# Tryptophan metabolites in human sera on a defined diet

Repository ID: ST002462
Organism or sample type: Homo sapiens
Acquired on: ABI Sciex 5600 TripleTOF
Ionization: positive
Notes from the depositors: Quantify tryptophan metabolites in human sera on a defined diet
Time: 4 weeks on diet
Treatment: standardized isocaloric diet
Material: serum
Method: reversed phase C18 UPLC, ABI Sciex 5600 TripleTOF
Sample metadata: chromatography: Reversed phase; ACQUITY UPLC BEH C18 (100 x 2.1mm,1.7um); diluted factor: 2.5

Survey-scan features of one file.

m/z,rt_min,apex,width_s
109.074,6.75,1.1e2,30
225.281,6.75,8.3e1,18
185.135,6.79,2.3e2,25
186.168,6.79,1.6e2,18
169.140,6.79,1.3e2,18
188.072,6.79,1.2e2,16
262.887,6.79,1.2e2,46
197.103,6.79,1.1e2,18
138.067,6.79,1.0e2,21
151.043,6.79,9.7e1,9
160.112,6.79,9.1e1,23
168.083,6.79,7.2e1,21
147.059,6.79,7.0e1,25
122.092,6.79,5.6e1,11
123.128,6.79,5.1e1,28
119.096,6.83,2.4e2,16
209.105,6.83,1.5e2,14
271.188,6.83,1.3e2,9
131.129,6.83,6.3e1,37
224.151,6.86,5.6e2,9
175.129,6.86,5.8e1,9
137.109,6.90,2.8e2,23
290.230,6.90,1.8e2,18
268.183,6.90,1.5e2,23
152.086,6.90,1.0e2,21
279.189,6.90,9.6e1,11
125.976,6.90,8.4e1,71
172.115,6.90,7.8e1,21
158.132,6.90,7.0e1,34
221.141,6.94,2.1e2,39
209.140,6.94,2.1e2,30
413.315,6.94,1.4e2,55
133.942,6.94,9.4e1,23
126.976,6.98,4.0e2,51
197.099,6.98,3.0e2,7
274.200,6.98,1.7e2,16
125.072,6.98,1.1e2,11
82.019,6.98,8.0e1,85
96.051,6.98,6.6e1,46
196.934,6.98,6.2e1,28
83.946,6.98,6.0e1,44
353.358,7.02,6.5e2,14
98.969,7.02,6.0e2,55
335.165,7.02,5.9e2,39
220.135,7.02,5.8e2,9
186.975,7.02,5.4e2,37
128.963,7.02,4.6e2,51
84.966,7.02,3.9e2,30
237.136,7.02,3.8e2,12
114.981,7.02,3.6e2,37
100.965,7.02,3.3e2,55
156.119,7.02,3.2e2,14
144.115,7.02,3.1e2,12
229.167,7.02,3.0e2,25
141.002,7.02,2.9e2,12
336.170,7.02,2.9e2,12
182.981,7.02,2.9e2,12
172.995,7.02,2.8e2,14
127.087,7.02,2.8e2,9
142.979,7.02,2.5e2,18
153.105,7.02,2.4e2,12
241.095,7.02,2.1e2,12
132.079,7.02,2.1e2,12
135.092,7.02,2.0e2,14
111.089,7.02,1.9e2,14
182.103,7.02,1.8e2,12
130.098,7.02,1.8e2,14
85.948,7.02,1.8e2,28
371.148,7.02,1.7e2,18
118.947,7.02,1.7e2,14
132.113,7.02,1.4e2,12
371.361,7.02,1.3e2,18
361.229,7.02,1.3e2,16
192.969,7.02,1.2e2,28
116.984,7.02,1.2e2,32
176.988,7.02,1.2e2,18
258.915,7.02,1.1e2,23
100.940,7.02,1.0e2,23
108.054,7.02,9.3e1,9
135.128,7.02,7.8e1,37
71.934,7.05,2.2e2,41
56.968,7.05,1.8e2,124
149.060,7.05,1.8e2,9
69.049,7.05,1.7e2,46
235.123,7.05,1.0e2,18
177.107,7.05,8.0e1,23
140.001,7.05,7.0e1,30
178.142,7.05,6.8e1,14
68.998,7.05,6.2e1,44
108.970,7.05,5.0e1,16
118.097,7.09,6.4e2,32
99.976,7.09,5.2e2,14
355.150,7.09,3.7e2,14
151.090,7.09,3.2e2,14
131.980,7.09,3.0e2,16
126.065,7.09,2.9e2,12
140.082,7.09,2.7e2,30
95.057,7.09,2.6e2,14
369.395,7.09,2.5e2,16
94.973,7.09,1.9e2,55
